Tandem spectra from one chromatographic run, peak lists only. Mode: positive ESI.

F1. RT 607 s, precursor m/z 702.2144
m/z	relative abundance
223.0630	65
281.0508	22
299.0627	43
341.0189	25
355.0693	100
356.0701	22
359.0281	42
361.0248	17
371.1024	21
429.0859	20

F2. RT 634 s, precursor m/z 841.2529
m/z	relative abundance
117.0912	12
140.0661	5
142.9358	6
173.1539	6
197.0779	5
207.9976	6
783.1931	6
785.1782	7
841.2551	100

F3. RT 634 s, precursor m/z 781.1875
m/z	relative abundance
123.0418	3
299.0628	4
300.0632	5
355.0683	6
357.0678	7
359.0262	3
360.0239	2
373.0988	3
374.0936	3
781.1895	100

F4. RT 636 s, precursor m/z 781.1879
m/z	relative abundance
223.0624	6
286.0076	3
299.0646	5
300.0672	5
355.0703	5
356.0657	7
357.0633	8
358.0636	3
361.0264	4
781.1896	100

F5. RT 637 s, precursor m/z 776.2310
m/z	relative abundance
223.0625	27
281.0491	30
297.0814	23
299.0604	42
355.0681	100
356.0673	37
357.0690	19
359.0221	38
361.0307	21
371.1010	51

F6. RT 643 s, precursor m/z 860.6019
m/z	relative abundance
123.0397	2
190.8994	3
231.1928	2
370.7927	2
860.6030	100

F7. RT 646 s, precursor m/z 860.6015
m/z	relative abundance
115.1152	2
173.1586	3
190.8998	6
272.1977	2
841.2472	3
841.5812	3
860.6011	100

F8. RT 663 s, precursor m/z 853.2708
m/z	relative abundance
173.1525	34
281.0528	21
285.0082	19
299.0611	36
355.0683	100
356.0696	40
357.0683	35
359.0262	18
371.0998	25
429.0883	26

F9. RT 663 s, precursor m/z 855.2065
m/z	relative abundance
115.1122	13
173.1542	25
185.1327	14
214.1562	12
285.0088	13
299.0634	13
355.0695	28
356.0683	16
357.0723	28
855.2086	100

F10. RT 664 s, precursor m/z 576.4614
m/z	relative abundance
123.0409	6
197.0801	7
282.2769	5
329.1556	6
334.2302	16
573.3840	5
573.4778	10
574.3995	5
574.4423	9
576.4598	100

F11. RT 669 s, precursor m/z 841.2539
m/z	relative abundance
117.0884	3
173.1542	6
197.0771	4
237.1078	4
837.5798	4
841.2512	100

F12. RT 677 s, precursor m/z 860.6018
m/z	relative abundance
173.1544	1
181.0473	1
214.1540	1
272.1950	1
467.1119	1
841.5884	1
858.7264	1
858.9648	1
860.6006	100

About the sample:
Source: Homo sapiens
Instrument: maXis
Preparation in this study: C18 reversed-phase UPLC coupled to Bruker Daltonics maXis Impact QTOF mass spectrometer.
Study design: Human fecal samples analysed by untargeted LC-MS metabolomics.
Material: feces
Method: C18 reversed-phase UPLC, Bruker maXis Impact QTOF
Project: ONR - Human- QTOF
